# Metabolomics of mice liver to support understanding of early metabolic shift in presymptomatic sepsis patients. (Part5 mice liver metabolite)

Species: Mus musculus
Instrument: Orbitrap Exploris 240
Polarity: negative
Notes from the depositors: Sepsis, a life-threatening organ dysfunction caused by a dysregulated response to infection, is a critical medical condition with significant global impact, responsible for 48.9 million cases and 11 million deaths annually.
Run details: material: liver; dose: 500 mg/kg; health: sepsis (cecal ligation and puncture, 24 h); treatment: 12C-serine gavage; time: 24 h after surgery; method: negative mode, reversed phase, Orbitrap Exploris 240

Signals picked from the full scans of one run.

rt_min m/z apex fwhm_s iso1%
1.26 139.985 1.1e5 3 -
1.26 307.915 1.1e5 4 -
1.26 118.993 9.7e4 22 -
1.26 249.808 7.8e4 3 -
1.26 301.926 7.6e4 3 -
1.26 229.047 6.4e4 3 -
1.26 254.775 5.5e4 3 -
1.26 387.118 4.6e4 5 -
1.26 275.054 4.0e4 4 -
1.27 151.061 1.3e5 3 -
1.27 313.950 1.3e5 4 -
1.27 247.041 9.9e4 3 -
1.27 339.111 9.3e4 3 -
1.27 239.950 8.2e4 3 -
1.27 275.926 7.4e4 3 -
1.27 113.989 6.0e4 10 -
1.27 247.057 5.5e4 3 -
1.27 277.923 5.1e4 3 -
1.27 295.026 4.5e4 5 -
1.27 267.030 4.3e4 3 -
1.27 412.031 3.9e4 4 -
1.28 203.068 2.8e5 3 -
1.28 194.104 2.4e5 3 -
1.28 323.060 2.1e5 3 -
1.28 260.089 1.8e5 5 9
1.28 277.973 1.4e5 4 -
1.28 269.942 1.4e5 5 -
1.28 209.067 1.4e5 3 -
1.28 308.099 1.3e5 3 -
1.28 259.105 5.9e4 5 -
1.28 249.020 5.6e4 4 -
1.28 230.126 3.8e4 3 -
1.29 159.870 1.4e5 3 -
1.29 297.955 6.3e4 3 -
1.30 170.871 1.7e5 3 -
1.30 163.847 1.5e5 4 -
1.30 164.039 1.5e5 3 -
1.30 209.834 1.4e5 4 -
1.30 161.850 1.3e5 4 -
1.30 333.932 1.3e5 3 -
1.30 174.089 1.3e5 3 -
1.30 131.083 1.0e5 3 -
1.30 134.988 9.1e4 18 -
1.30 165.844 4.6e4 4 -
1.30 123.878 3.8e4 5 -
1.31 195.811 3.0e5 4 -
1.31 199.805 1.8e5 4 -
1.31 257.819 1.5e5 10 -
1.31 183.848 1.5e5 10 -
1.31 255.822 1.5e5 6 -
1.31 187.861 1.4e5 10 -
1.31 189.858 9.6e4 10 -
1.31 357.104 9.2e4 3 -
1.31 185.845 9.1e4 11 -
1.31 335.929 8.5e4 3 -
1.31 242.079 8.1e4 3 -
1.31 293.013 6.1e4 3 -
1.31 259.816 5.3e4 6 -
1.31 201.802 4.6e4 4 -
1.31 141.868 3.9e4 10 -
1.31 214.997 3.8e4 3 -
1.32 237.934 2.8e5 3 -
1.32 244.142 1.7e5 3 -
1.32 247.963 1.5e5 3 -
1.32 170.833 1.3e5 11 -
1.32 239.931 8.9e4 3 -
1.32 277.905 7.4e4 3 -
1.32 293.969 5.4e4 3 -
1.32 296.917 4.2e4 4 -
1.32 341.835 4.0e4 9 -
1.33 220.083 2.4e5 3 -
1.33 308.971 2.1e5 4 10
1.33 344.947 1.9e5 3 11
1.33 266.088 1.1e5 3 -
1.33 347.995 9.8e4 3 -
1.33 319.000 9.3e4 3 -
1.33 380.924 7.8e4 4 -
1.33 149.046 7.6e4 4 -
1.33 382.922 6.7e4 4 -
1.33 354.977 4.1e4 3 -
1.35 110.985 2.8e5 3 -
1.35 274.919 1.9e5 3 -
1.35 175.072 1.7e5 3 -
1.35 283.939 1.7e5 4 -
1.35 216.099 1.5e5 3 -
1.35 233.078 1.5e5 3 -
1.35 313.881 1.4e5 3 -
1.35 349.856 1.2e5 3 -
1.35 284.947 1.2e5 3 -
1.35 423.963 9.8e4 3 -
1.35 254.986 9.4e4 3 -
1.35 310.895 9.3e4 3 -
1.35 307.892 8.6e4 3 -
1.35 369.898 8.4e4 3 -
1.35 271.915 8.0e4 4 -
1.35 172.830 7.9e4 10 -
1.35 102.934 6.9e4 50 -
1.35 384.072 5.5e4 3 -
1.35 459.024 4.9e4 3 -
1.35 152.996 4.7e4 3 -
1.35 312.892 4.6e4 3 -
1.35 332.893 4.3e4 3 -
1.35 174.829 3.9e4 10 -
1.36 110.976 2.2e5 3 -
1.36 368.059 1.9e5 3 12
1.36 168.836 8.6e4 10 -
1.37 114.031 8.6e4 3 -
1.37 196.941 5.2e4 26 -
1.37 254.935 5.1e4 3 -
1.37 274.152 3.9e4 3 -
1.38 179.928 3.0e5 3 -
1.38 189.957 1.5e5 3 -
1.38 300.040 1.5e5 3 -
1.38 181.925 9.7e4 3 -
1.38 225.934 8.6e4 3 -
1.38 235.963 5.0e4 3 -
1.38 289.116 4.7e4 3 -
1.38 161.004 4.6e4 3 -
1.38 227.931 4.0e4 3 -
1.38 256.933 3.8e4 3 -
1.39 152.120 1.9e5 3 -
1.39 128.878 1.5e5 6 -
1.39 166.029 9.7e4 3 -
1.39 105.019 9.4e4 2 -
1.39 349.868 7.0e4 10 -
1.39 313.953 6.7e4 3 -
1.39 273.121 6.1e4 2 -
1.39 315.950 4.6e4 3 -
1.40 126.881 2.3e5 6 -
1.40 558.065 2.2e5 3 17
1.40 146.082 2.1e5 3 -
1.40 136.910 1.3e5 6 -
1.40 339.838 1.1e5 11 20
1.40 172.868 1.1e5 11 -
1.40 246.110 6.9e4 3 -
1.40 138.907 5.2e4 5 -
1.40 246.955 4.0e4 3 -
1.41 261.073 2.5e5 3 8
1.41 180.900 1.1e5 6 -
1.41 256.955 8.9e4 12 -
1.41 238.858 6.9e4 10 -
1.41 215.067 5.6e4 3 -
1.41 210.884 5.4e4 7 -
1.42 237.924 4.3e4 3 -
1.42 240.855 4.0e4 6 -
1.42 254.976 4.0e4 3 -
1.44 233.078 1.5e5 3 -
1.44 219.863 1.0e5 4 -
1.44 343.995 9.8e4 11 -
1.45 302.147 9.1e4 3 -
1.46 203.067 9.9e4 4 -
1.46 185.057 5.2e4 3 -
1.47 160.061 2.3e5 3 -
1.47 417.917 2.2e5 3 19
1.47 259.986 2.1e5 3 -
1.47 159.077 2.0e5 3 -
1.47 283.078 1.8e5 3 -
1.47 220.083 1.7e5 4 -
1.47 388.057 1.6e5 2 -
1.47 267.994 1.4e5 3 -
1.47 319.000 1.4e5 5 16
1.47 249.957 1.2e5 3 -
1.47 266.088 1.0e5 3 -
1.47 119.035 8.3e4 5 -
1.47 258.978 7.6e4 2 -
1.47 241.926 5.9e4 3 -
1.47 283.941 4.4e4 4 -
1.47 101.024 4.4e4 5 -
1.47 304.000 4.1e4 3 -
1.48 308.971 1.6e5 5 -
1.48 239.930 9.6e4 4 -
1.48 580.851 5.5e4 3 -
1.48 173.057 5.0e4 3 -
1.48 405.916 4.0e4 3 -
1.48 159.894 3.9e4 11 -
1.49 187.874 1.2e5 4 -
1.49 199.899 1.1e5 4 -
1.49 133.907 5.3e4 10 -
1.49 143.884 4.9e4 4 -
1.49 310.968 4.6e4 6 -
1.49 230.023 4.1e4 3 -
1.51 237.934 2.2e5 3 -
1.51 354.976 2.1e5 3 11
1.51 275.907 2.0e5 3 -
1.51 229.874 1.6e5 4 -
1.51 247.962 1.2e5 3 -
1.51 365.005 9.7e4 4 21
1.51 129.867 7.9e4 8 -
1.51 380.924 7.5e4 4 -
1.51 382.921 6.6e4 4 -
1.51 511.793 5.8e4 5 -
1.51 149.046 5.0e4 4 -
1.51 348.941 3.9e4 3 -
1.52 197.902 2.9e5 8 -
1.52 219.845 2.1e5 4 -
1.52 161.850 1.7e5 4 -
1.52 209.834 1.4e5 4 -
1.52 221.843 1.3e5 4 -
1.52 123.902 9.3e4 11 -
1.52 238.875 9.3e4 4 -
